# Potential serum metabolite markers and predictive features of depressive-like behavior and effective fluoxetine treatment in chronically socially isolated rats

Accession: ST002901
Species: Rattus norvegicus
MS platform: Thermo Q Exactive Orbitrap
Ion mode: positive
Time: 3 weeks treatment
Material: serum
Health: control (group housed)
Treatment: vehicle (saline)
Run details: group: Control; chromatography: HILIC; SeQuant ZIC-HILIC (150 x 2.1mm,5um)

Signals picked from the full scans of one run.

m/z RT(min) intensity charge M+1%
213.9825 6.64 1.0e5 - -
240.1784 6.64 9.4e4 - -
151.0119 6.64 9.4e4 - -
240.0437 6.64 9.2e4 - -
177.0380 6.64 8.7e4 - -
187.0305 6.64 7.1e4 - -
127.0537 6.64 6.2e4 - -
106.0649 6.64 5.7e4 - -
169.0594 6.64 4.8e4 - -
158.0962 6.64 4.7e4 - -
201.9906 6.64 4.4e4 - -
744.5482 6.64 4.1e4 - -
144.0652 6.64 3.8e4 - -
83.0574 6.69 1.0e6 - -
241.0759 6.69 9.5e5 - -
116.0619 6.69 8.8e5 1 12
117.0696 6.69 8.7e5 1 10
224.0947 6.69 8.4e5 - -
166.0529 6.69 7.4e5 1 17
60.0186 6.69 6.2e5 - -
200.1641 6.69 6.1e5 - -
242.0622 6.69 4.8e5 - -
242.0651 6.69 4.1e5 - -
149.0149 6.69 3.4e5 - -
456.3308 6.69 3.3e5 - -
67.0417 6.69 3.2e5 - -
243.0728 6.69 3.1e5 - -
188.1277 6.69 3.0e5 - -
312.2159 6.69 3.0e5 - -
542.1410 6.69 2.3e5 1 24
60.5178 6.69 2.2e5 - -
139.0306 6.69 2.0e5 - -
83.0516 6.69 2.0e5 - -
156.0806 6.69 1.9e5 - -
154.0228 6.69 1.9e5 - -
194.0729 6.69 1.6e5 - -
141.1019 6.69 1.5e5 - -
167.0255 6.69 1.4e5 - -
164.0198 6.69 1.4e5 - -
206.0542 6.69 1.4e5 - -
88.1118 6.69 1.3e5 - -
381.0284 6.69 1.3e5 - -
489.7957 6.69 1.2e5 - -
264.0776 6.69 1.1e5 - -
181.0589 6.69 1.1e5 - -
489.8151 6.69 1.1e5 - -
152.0617 6.69 1.1e5 - -
390.3356 6.69 9.5e4 - -
340.0022 6.69 9.3e4 - -
111.0438 6.69 8.3e4 - -
370.9999 6.69 7.9e4 - -
242.0533 6.69 6.8e4 - -
137.0141 6.69 6.6e4 - -
169.0223 6.69 6.4e4 - -
60.2678 6.69 4.9e4 - -
484.0651 6.69 4.8e4 - -
167.0893 6.69 4.6e4 - -
157.0052 6.69 3.7e4 - -
216.1590 6.75 1.6e6 - -
457.1837 6.75 1.4e6 1 28
158.1172 6.75 7.7e5 - -
286.2003 6.75 7.6e5 - -
218.1131 6.75 7.3e5 - -
184.0634 6.75 6.9e5 - -
201.0866 6.75 4.5e5 - -
159.0761 6.75 3.7e5 - -
213.1228 6.75 3.5e5 - -
423.1339 6.75 3.0e5 - -
195.0531 6.75 2.6e5 - -
127.0387 6.75 2.4e5 - -
284.3301 6.75 1.6e5 1 28
167.0619 6.75 1.3e5 - -
80.0495 6.75 9.4e4 - -
83.0484 6.75 8.8e4 - -
205.0169 6.75 7.1e4 - -
240.0329 6.75 6.9e4 - -
178.0413 6.75 6.8e4 - -
144.0567 6.75 6.4e4 - -
172.9560 6.75 6.2e4 - -
240.1209 6.75 5.3e4 - -
141.0276 6.75 5.0e4 - -
181.1329 6.75 5.0e4 - -
153.9931 6.75 3.9e4 - -
105.9532 6.75 3.7e4 - -
112.0755 6.75 3.7e4 - -
102.0660 6.80 9.3e5 1 6
592.3160 6.80 2.4e5 - -
271.0919 6.80 1.6e5 - -
83.0398 6.80 1.6e5 - -
368.4240 6.80 7.5e4 - -
84.0572 6.86 1.4e6 - -
776.5563 6.86 8.7e5 1 46
130.0861 6.86 4.2e5 - -
774.5401 6.86 3.7e5 - -
804.5884 6.86 3.5e5 - -
806.6033 6.86 3.0e5 1 51
303.0702 6.86 2.7e5 - -
83.0681 6.86 2.5e5 - -
330.2264 6.86 1.6e5 - -
132.0554 6.86 8.6e4 - -
76.0393 6.86 5.1e4 - -
155.1176 6.86 5.0e4 - -
750.5410 6.91 1.7e6 1 49
302.3044 6.91 1.4e6 - -
724.5255 6.91 1.1e6 1 48
780.5876 6.91 9.0e5 1 46
748.5251 6.91 7.3e5 1 53
778.5713 6.91 5.7e5 1 48
808.6178 6.91 2.6e5 - -
61.0407 6.91 3.9e4 - -
83.0628 6.97 1.1e6 - -
887.5613 6.97 6.3e5 1 48
262.1277 6.97 4.5e5 - -
516.2976 6.97 3.9e5 - -
286.1520 6.97 3.6e5 - -
274.2005 6.97 3.3e5 - -
298.1137 6.97 3.2e5 - -
764.5203 6.97 2.7e5 1 48
83.0528 6.97 2.3e5 - -
289.1537 6.97 1.8e5 - -
83.0807 6.97 1.6e5 - -
794.5667 6.97 1.4e5 - -
272.1848 6.97 1.2e5 - -
792.5519 6.97 9.5e4 - -
105.0445 6.97 3.7e4 - -
876.5574 7.02 1.3e6 1 46
740.5205 7.02 9.1e5 1 52
599.5022 7.02 5.8e5 1 50
766.5359 7.02 4.6e5 1 56
351.0158 7.02 4.0e5 - -
179.0617 7.02 4.0e5 1 17
101.0708 7.02 3.6e5 - -
242.0699 7.02 3.4e5 - -
430.9726 7.02 2.9e5 - -
859.5302 7.02 2.3e5 1 73
84.0442 7.02 2.0e5 - -
83.0684 7.02 1.8e5 - -
890.5729 7.02 1.7e5 1 66
447.9991 7.02 1.5e5 - -
728.5563 7.02 1.3e5 - -
218.0364 7.02 1.3e5 - -
83.0412 7.02 1.1e5 - -
240.0583 7.02 1.1e5 - -
613.5179 7.02 7.8e4 - -
754.5349 7.02 7.5e4 - -
220.0333 7.02 6.2e4 - -
91.9502 7.02 3.9e4 - -
207.0567 7.08 1.3e6 1 14
742.5350 7.08 5.2e5 1 42
754.5689 7.08 4.1e5 1 46
225.0673 7.08 3.2e5 - -
726.5384 7.08 2.6e5 1 39
625.5177 7.08 1.7e5 1 40
601.5165 7.08 1.6e5 - -
810.6330 7.08 1.2e5 1 53
702.5410 7.08 1.1e5 - -
189.0462 7.08 7.1e4 - -
744.5521 7.14 1.6e6 1 48
716.5211 7.14 1.3e6 1 36
444.3675 7.14 4.5e5 - -
442.3519 7.14 3.1e5 1 31
248.1236 7.14 2.5e5 - -
796.5827 7.14 2.4e5 1 54
231.0972 7.14 1.6e5 - -
730.5719 7.14 1.3e5 - -
440.3363 7.14 1.1e5 - -
795.5711 7.14 8.0e4 - -
108.0573 7.14 6.6e4 - -
738.5043 7.14 6.3e4 - -
822.5963 7.14 5.0e4 - -
61.0413 7.14 4.2e4 - -
192.1592 7.19 1.2e6 1 8
275.1748 7.19 9.5e5 1 19
852.5579 7.19 7.7e5 1 54
880.5892 7.19 5.0e5 1 56
575.5024 7.19 4.9e5 1 35
885.5464 7.19 4.5e5 1 47
160.1330 7.19 4.3e5 - -
416.3362 7.19 3.8e5 - -
603.5335 7.19 3.0e5 1 39
835.5316 7.19 2.4e5 1 53
258.1694 7.19 2.3e5 - -
857.5154 7.19 2.0e5 1 44
134.0810 7.19 1.6e5 - -
414.3205 7.19 1.4e5 - -
292.1571 7.19 1.4e5 - -
826.5416 7.19 1.3e5 - -
354.2267 7.19 1.2e5 - -
461.1069 7.19 1.2e5 - -
758.6022 7.19 9.4e4 - -
549.4870 7.19 7.2e4 - -
680.3688 7.19 7.0e4 - -
182.0090 7.19 4.3e4 - -
386.2892 7.24 2.2e5 - -
772.5826 7.24 2.0e5 - -
247.1670 7.24 2.0e5 - -
200.0737 7.24 1.9e5 - -
577.5176 7.24 1.3e5 - -
168.1380 7.24 1.2e5 - -
330.2267 7.24 1.1e5 - -
203.1177 7.24 1.1e5 - -
87.0914 7.24 1.1e5 - -
883.5302 7.24 9.1e4 1 50
863.5617 7.24 8.6e4 - -
146.0599 7.24 8.3e4 - -
828.5557 7.24 8.0e4 - -
83.0442 7.24 7.3e4 - -
266.1381 7.30 1.5e6 - -
99.0803 7.30 5.9e5 - -
202.1435 7.30 5.0e5 - -
340.1019 7.30 4.3e5 1 21
318.1243 7.30 4.2e5 - -
388.3050 7.30 3.7e5 - -
212.0736 7.30 2.8e5 - -
154.0608 7.30 2.0e5 - -
568.2016 7.30 2.0e5 - -
518.3161 7.30 1.6e5 2 42
109.5214 7.30 1.4e5 - -
261.1229 7.30 1.2e5 - -
294.0998 7.30 1.1e5 - -
200.1643 7.30 1.1e5 - -
192.0686 7.30 1.1e5 - -
124.0756 7.30 9.0e4 - -
112.0178 7.30 3.9e4 - -
244.1538 7.35 1.1e6 - -
280.1537 7.35 1.1e6 - -
267.1447 7.35 1.0e6 - -
174.1235 7.35 9.1e5 - -
218.0842 7.35 2.9e5 - -
328.2111 7.35 1.9e5 - -
181.9880 7.35 1.6e5 - -
172.1329 7.35 1.6e5 - -
152.0374 7.35 1.3e5 - -
299.1382 7.35 1.3e5 - -
202.0894 7.35 1.0e5 - -
170.0810 7.35 8.3e4 - -
67.0291 7.35 4.2e4 - -
166.0530 7.41 1.6e6 - -
224.0947 7.41 1.4e6 - -
316.2111 7.41 7.8e5 - -
364.1381 7.41 7.1e5 1 17
174.1122 7.41 5.4e5 - -
360.2733 7.41 3.5e5 - -
88.0756 7.41 3.4e5 - -
260.1851 7.41 3.3e5 - -
186.1485 7.41 3.1e5 - -
206.0843 7.41 9.0e4 - -
70.0651 7.41 8.0e4 - -
129.1021 7.41 7.6e4 - -
724.3944 7.41 6.4e4 - -
100.1116 7.41 5.9e4 - -
213.9824 7.41 4.7e4 - -
720.5455 7.41 4.4e4 - -
118.1224 7.46 5.4e5 - -
85.0282 7.46 3.9e5 - -
174.1487 7.46 2.1e5 - -
833.5134 7.46 1.1e5 - -
256.1090 7.46 1.1e5 - -
83.0397 7.46 9.3e4 - -
154.0860 7.46 7.3e4 - -
256.2993 7.46 7.3e4 - -
172.9561 7.46 3.5e4 - -
84.0806 7.52 1.3e6 1 8
812.5419 7.52 1.1e6 1 55
233.1516 7.52 4.7e5 - -
144.1017 7.52 3.9e5 - -
99.0915 7.52 3.6e5 - -
173.0807 7.52 3.5e5 - -
540.3293 7.52 2.8e5 2 55
270.1327 7.52 2.5e5 - -
83.0688 7.52 2.2e5 - -
134.1173 7.52 1.8e5 - -
195.1225 7.52 1.7e5 - -
126.0217 7.52 7.7e4 - -
153.1020 7.52 6.9e4 - -
162.1122 7.52 6.9e4 - -
183.0097 7.52 6.3e4 - -
141.9581 7.52 6.2e4 - -
109.0758 7.52 5.6e4 - -
251.1847 7.52 5.3e4 - -
158.0962 7.52 4.1e4 - -
285.3337 7.52 3.8e4 - -
89.0425 7.52 2.8e4 - -
335.0211 7.57 1.5e6 1 17
476.2762 7.57 1.2e6 1 25
102.0912 7.57 1.2e6 1 6
459.2497 7.57 1.1e6 1 25
319.1645 7.57 1.1e6 - -
120.0806 7.57 1.0e6 - -
110.0199 7.57 9.7e5 - -
356.2423 7.57 8.2e5 - -
255.0647 7.57 5.5e5 - -
432.0046 7.57 5.1e5 - -
156.0653 7.57 4.6e5 1 7
332.2434 7.57 4.0e5 - -
441.2392 7.57 2.9e5 - -
114.0912 7.57 2.5e5 - -
413.1406 7.57 1.7e5 - -
287.2362 7.57 1.6e5 - -
302.1953 7.57 1.4e5 - -
194.1173 7.57 1.3e5 - -
258.1343 7.57 1.3e5 - -
788.5420 7.57 1.3e5 - -
125.0708 7.57 1.3e5 - -
131.5333 7.57 1.2e5 - -
140.0105 7.57 1.1e5 - -
228.1954 7.57 1.1e5 - -
220.0998 7.57 9.3e4 - -
496.3024 7.57 9.3e4 - -
151.0963 7.57 7.6e4 - -
83.0732 7.57 7.2e4 - -
210.1122 7.57 7.2e4 - -
138.0912 7.57 6.6e4 - -
137.9982 7.57 6.6e4 - -
112.0755 7.57 6.1e4 - -
239.1485 7.57 5.6e4 - -
114.0548 7.57 5.5e4 - -
159.1238 7.57 5.0e4 - -
481.2317 7.57 4.9e4 - -
131.1623 7.57 4.6e4 - -
132.5310 7.57 4.4e4 - -
60.0808 7.57 4.4e4 - -
85.0395 7.57 4.4e4 - -
82.0526 7.57 4.4e4 - -
124.0871 7.57 4.3e4 - -
100.0788 7.57 4.2e4 - -
123.0803 7.57 3.9e4 - -
153.9932 7.57 3.8e4 - -
123.0853 7.63 2.4e5 - -
184.1331 7.63 2.3e5 - -
141.1132 7.63 1.8e5 - -
190.1434 7.63 1.5e5 - -
170.1173 7.63 1.0e5 - -
152.0703 7.63 7.8e4 - -
790.5554 7.63 6.7e4 - -
109.0222 7.63 6.7e4 - -
371.1440 7.63 5.1e4 - -
97.0759 7.63 5.0e4 - -
152.0496 7.63 3.4e4 - -
160.1330 7.68 1.2e6 - -
279.1698 7.68 1.1e6 - -
74.0964 7.68 1.0e6 1 5
123.0551 7.68 6.5e5 - -
452.2763 7.68 5.7e5 - -
435.2498 7.68 5.2e5 1 26
128.0705 7.68 4.5e5 - -
417.2392 7.68 3.3e5 1 27
200.1278 7.68 2.6e5 - -
158.1537 7.68 1.9e5 - -
150.0548 7.68 1.4e5 - -
127.0864 7.68 1.3e5 - -
122.0268 7.68 1.0e5 - -
342.1903 7.68 7.6e4 - -
223.1069 7.68 7.5e4 - -
428.2765 7.68 7.0e4 - -
130.0609 7.68 6.6e4 - -
263.2366 7.68 6.5e4 - -
122.0598 7.68 4.6e4 - -
181.0970 7.68 4.5e4 - -
195.1128 7.68 3.9e4 - -
204.0864 7.74 1.6e6 - -
222.0968 7.74 1.0e6 - -
186.0759 7.74 8.1e5 - -
356.1332 7.74 5.2e5 - -
138.0548 7.74 5.2e5 - -
256.1174 7.74 5.2e5 - -
144.0653 7.74 4.6e5 - -
311.1595 7.74 3.4e5 - -
156.1017 7.74 2.7e5 - -
562.3422 7.74 2.7e5 2 59
204.0686 7.74 2.2e5 - -
105.0422 7.74 2.1e5 - -
259.9298 7.74 1.9e5 - -
126.0548 7.74 1.9e5 - -
168.0653 7.74 1.7e5 - -
257.9319 7.74 1.7e5 - -
393.2392 7.74 1.4e5 - -
180.1017 7.74 1.3e5 - -
96.0442 7.74 5.2e4 - -
100.0721 7.74 4.7e4 - -
257.1126 7.74 4.0e4 - -
274.1644 7.74 3.1e4 - -
130.1225 7.79 8.3e5 - -
176.0737 7.79 4.0e5 - -
73.0760 7.79 3.2e5 - -
158.1173 7.79 3.0e5 - -
141.1020 7.79 1.7e5 - -
160.0966 7.79 6.8e4 - -
133.0623 7.79 4.9e4 - -
467.3319 7.84 1.7e6 - -
367.1491 7.84 1.4e6 1 16
181.1081 7.84 1.1e6 - -
494.3596 7.84 9.8e5 - -
281.1853 7.84 9.1e5 - -
130.0861 7.84 8.3e5 - -
188.1278 7.84 7.1e5 - -
283.1103 7.84 6.2e5 - -
361.2727 7.84 4.5e5 1 28
399.3572 7.84 4.0e5 - -
304.1748 7.84 2.8e5 - -
